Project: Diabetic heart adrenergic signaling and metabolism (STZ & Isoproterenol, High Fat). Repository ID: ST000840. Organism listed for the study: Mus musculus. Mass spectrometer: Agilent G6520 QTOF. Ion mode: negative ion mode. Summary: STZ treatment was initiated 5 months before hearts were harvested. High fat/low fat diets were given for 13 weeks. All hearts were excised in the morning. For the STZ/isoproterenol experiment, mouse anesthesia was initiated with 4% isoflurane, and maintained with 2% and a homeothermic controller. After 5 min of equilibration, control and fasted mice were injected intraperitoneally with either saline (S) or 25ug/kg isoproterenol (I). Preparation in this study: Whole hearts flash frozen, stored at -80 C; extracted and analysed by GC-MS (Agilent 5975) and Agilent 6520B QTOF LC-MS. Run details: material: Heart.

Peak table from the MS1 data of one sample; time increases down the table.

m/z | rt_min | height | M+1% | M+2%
176.898 | 1.15 | 1.3e3 | - | -
235.000 | 1.15 | 8.8e2 | - | -
330.922 | 1.17 | 1.0e3 | - | -
444.139 | 1.17 | 8.3e2 | - | -
261.058 | 1.17 | 6.9e2 | - | -
327.033 | 1.18 | 7.6e2 | - | -
288.910 | 1.20 | 9.5e2 | - | -
327.028 | 1.22 | 9.8e2 | - | -
209.072 | 1.23 | 7.2e2 | - | -
160.843 | 1.27 | 7.2e2 | - | -
195.907 | 1.30 | 1.2e3 | - | -
938.009 | 1.30 | 1.0e3 | - | -
465.133 | 1.32 | 1.4e3 | - | -
288.914 | 1.33 | 6.9e2 | - | -
274.055 | 1.35 | 9.2e2 | - | -
327.032 | 1.37 | 8.6e2 | - | -
332.270 | 1.40 | 1.2e3 | - | -
198.955 | 1.42 | 9.5e2 | - | -
332.274 | 1.43 | 9.9e2 | - | -
407.158 | 1.43 | 9.7e2 | - | -
227.203 | 1.43 | 7.5e2 | - | -
209.070 | 1.45 | 8.1e2 | - | -
259.923 | 1.45 | 7.9e2 | - | -
177.043 | 1.48 | 1.5e3 | - | -
389.307 | 1.48 | 1.2e3 | - | -
330.919 | 1.48 | 9.1e2 | - | -
265.028 | 1.50 | 7.1e2 | - | -
329.289 | 1.53 | 1.2e3 | - | -
316.882 | 1.53 | 1.0e3 | - | -
601.528 | 1.53 | 9.7e2 | - | -
585.338 | 1.55 | 1.6e3 | - | -
195.908 | 1.57 | 9.5e2 | - | -
332.269 | 1.58 | 1.0e3 | - | -
637.211 | 1.60 | 1.2e3 | - | -
448.256 | 1.62 | 1.3e3 | - | -
727.355 | 1.62 | 9.4e2 | - | -
674.347 | 1.62 | 7.3e2 | - | -
263.009 | 1.62 | 7.0e2 | - | -
699.372 | 1.63 | 1.6e3 | - | -
491.264 | 1.63 | 1.4e3 | - | -
527.276 | 1.63 | 1.4e3 | - | -
361.190 | 1.63 | 1.4e3 | - | -
519.268 | 1.63 | 1.3e3 | - | -
664.347 | 1.63 | 1.1e3 | - | -
693.336 | 1.63 | 9.5e2 | - | -
639.324 | 1.63 | 9.4e2 | - | -
755.386 | 1.63 | 9.3e2 | - | -
618.336 | 1.63 | 8.3e2 | - | -
542.274 | 1.63 | 8.2e2 | - | -
558.287 | 1.63 | 8.0e2 | - | -
685.347 | 1.63 | 7.3e2 | - | -
587.296 | 1.63 | 7.0e2 | - | -
415.175 | 1.65 | 1.8e3 | - | -
445.210 | 1.65 | 1.6e3 | - | -
543.286 | 1.65 | 1.5e3 | - | -
665.338 | 1.65 | 1.5e3 | - | -
474.241 | 1.65 | 1.5e3 | - | -
516.274 | 1.65 | 1.4e3 | - | -
663.354 | 1.65 | 1.4e3 | - | -
545.281 | 1.65 | 1.4e3 | - | -
530.286 | 1.65 | 1.3e3 | - | -
607.372 | 1.65 | 1.3e3 | - | -
458.218 | 1.65 | 1.3e3 | - | -
318.149 | 1.65 | 1.2e3 | - | -
617.338 | 1.65 | 1.2e3 | - | -
500.249 | 1.65 | 1.2e3 | - | -
446.247 | 1.65 | 1.2e3 | - | -
202.056 | 1.65 | 1.2e3 | - | -
416.143 | 1.65 | 1.1e3 | - | -
192.071 | 1.65 | 1.0e3 | - | -
372.138 | 1.65 | 1.0e3 | - | -
679.343 | 1.65 | 9.7e2 | - | -
662.347 | 1.65 | 8.3e2 | - | -
430.250 | 1.65 | 8.3e2 | - | -
674.362 | 1.65 | 8.2e2 | - | -
414.256 | 1.65 | 7.7e2 | - | -
791.387 | 1.65 | 7.7e2 | - | -
681.348 | 1.65 | 7.6e2 | 67 | -
735.368 | 1.65 | 7.1e2 | - | -
621.336 | 1.65 | 7.0e2 | - | -
644.346 | 1.65 | 7.0e2 | - | -
432.258 | 1.67 | 1.7e3 | - | -
415.183 | 1.67 | 1.6e3 | - | -
661.367 | 1.67 | 1.5e3 | - | -
288.071 | 1.67 | 1.5e3 | - | -
372.132 | 1.67 | 1.5e3 | - | -
404.140 | 1.67 | 1.2e3 | - | -
619.328 | 1.67 | 1.1e3 | - | -
360.141 | 1.67 | 1.1e3 | - | -
528.270 | 1.67 | 1.0e3 | - | -
533.268 | 1.67 | 1.0e3 | - | -
193.056 | 1.67 | 9.5e2 | - | -
753.376 | 1.67 | 9.4e2 | 60 | -
261.129 | 1.67 | 9.3e2 | - | -
235.002 | 1.67 | 8.4e2 | - | -
233.926 | 1.67 | 8.1e2 | - | -
713.358 | 1.67 | 7.9e2 | - | -
512.259 | 1.67 | 7.1e2 | - | -
727.361 | 1.68 | 1.4e3 | 48 | -
404.235 | 1.68 | 1.1e3 | - | -
460.233 | 1.68 | 1.0e3 | - | -
664.337 | 1.68 | 1.0e3 | - | -
391.123 | 1.68 | 9.1e2 | - | -
358.159 | 1.68 | 8.6e2 | - | -
546.276 | 1.68 | 7.4e2 | - | -
290.074 | 1.68 | 7.4e2 | - | -
548.265 | 1.68 | 7.2e2 | - | -
488.270 | 1.70 | 1.7e3 | - | -
463.268 | 1.70 | 1.6e3 | - | -
316.067 | 1.70 | 1.5e3 | - | -
136.936 | 1.70 | 1.4e3 | - | -
180.929 | 1.70 | 1.3e3 | - | -
253.022 | 1.70 | 1.3e3 | - | -
475.281 | 1.70 | 1.3e3 | - | -
471.248 | 1.70 | 1.2e3 | - | -
422.125 | 1.70 | 1.1e3 | - | -
484.235 | 1.70 | 8.2e2 | - | -
181.009 | 1.70 | 7.4e2 | - | -
257.821 | 1.70 | 7.3e2 | - | -
685.334 | 1.70 | 7.2e2 | - | -
683.347 | 1.70 | 7.0e2 | - | -
498.247 | 1.70 | 7.0e2 | - | -
513.284 | 1.72 | 1.4e3 | - | -
697.355 | 1.72 | 1.3e3 | - | -
673.350 | 1.72 | 1.3e3 | - | -
689.346 | 1.72 | 1.2e3 | - | -
333.110 | 1.72 | 1.1e3 | - | -
177.041 | 1.72 | 1.1e3 | - | -
571.282 | 1.72 | 9.7e2 | - | -
257.049 | 1.72 | 9.4e2 | - | -
677.337 | 1.72 | 8.6e2 | - | -
709.351 | 1.72 | 8.5e2 | - | -
633.313 | 1.72 | 8.3e2 | - | -
343.108 | 1.72 | 8.2e2 | - | -
645.340 | 1.72 | 7.2e2 | - | -
449.285 | 1.73 | 1.5e3 | - | -
246.900 | 1.73 | 1.1e3 | - | -
304.068 | 1.73 | 1.1e3 | - | -
591.321 | 1.73 | 1.0e3 | - | -
671.331 | 1.73 | 1.0e3 | - | -
711.356 | 1.73 | 1.0e3 | - | -
485.228 | 1.73 | 9.7e2 | - | -
553.251 | 1.73 | 9.4e2 | - | -
555.263 | 1.73 | 9.3e2 | - | -
176.986 | 1.73 | 9.1e2 | - | -
579.288 | 1.73 | 8.7e2 | - | -
561.273 | 1.73 | 8.3e2 | - | -
417.182 | 1.73 | 8.2e2 | - | -
619.308 | 1.73 | 8.1e2 | - | -
198.897 | 1.73 | 8.0e2 | - | -
592.309 | 1.73 | 8.0e2 | - | -
549.272 | 1.73 | 7.8e2 | - | -
789.359 | 1.73 | 7.7e2 | - | -
288.908 | 1.73 | 7.6e2 | - | -
713.345 | 1.73 | 7.5e2 | - | -
583.297 | 1.73 | 7.3e2 | - | -
635.348 | 1.75 | 1.3e3 | - | -
519.115 | 1.75 | 1.2e3 | - | -
599.284 | 1.75 | 1.2e3 | - | -
615.291 | 1.75 | 1.1e3 | - | -
435.279 | 1.75 | 9.3e2 | - | -
511.264 | 1.75 | 9.2e2 | - | -
563.273 | 1.75 | 9.0e2 | - | -
523.245 | 1.75 | 8.6e2 | - | -
567.281 | 1.75 | 8.5e2 | - | -
304.172 | 1.75 | 8.4e2 | - | -
403.185 | 1.75 | 7.8e2 | - | -
649.307 | 1.75 | 7.6e2 | - | -
681.342 | 1.75 | 7.5e2 | - | -
703.349 | 1.75 | 7.4e2 | - | -
731.348 | 1.75 | 7.0e2 | - | -
441.147 | 1.77 | 1.3e3 | - | -
505.265 | 1.77 | 1.3e3 | - | -
531.272 | 1.77 | 1.1e3 | - | -
420.265 | 1.77 | 8.7e2 | - | -
162.840 | 1.78 | 1.7e3 | - | -
966.001 | 1.78 | 1.6e3 | - | -
255.824 | 1.78 | 7.1e2 | - | -
160.843 | 1.80 | 1.7e3 | - | -
132.869 | 1.80 | 1.4e3 | - | -
514.285 | 1.80 | 8.2e2 | - | -
675.336 | 1.83 | 8.1e2 | - | -
250.981 | 1.83 | 7.8e2 | - | -
199.807 | 1.85 | 1.6e3 | - | -
529.277 | 1.85 | 1.3e3 | - | -
444.239 | 1.85 | 9.2e2 | - | -
401.192 | 1.85 | 8.6e2 | - | -
525.253 | 1.85 | 7.6e2 | - | -
199.805 | 1.86 | 1.5e3 | - | -
287.057 | 1.86 | 1.3e3 | - | -
194.908 | 1.86 | 1.3e3 | - | -
507.253 | 1.86 | 8.1e2 | - | -
246.937 | 1.86 | 7.7e2 | - | -
416.270 | 1.88 | 1.5e3 | - | -
517.261 | 1.88 | 1.1e3 | - | -
663.334 | 1.88 | 1.1e3 | - | -
697.345 | 1.88 | 9.3e2 | - | -
435.176 | 1.88 | 9.1e2 | - | -
504.265 | 1.88 | 7.3e2 | - | -
300.926 | 1.88 | 7.0e2 | - | -
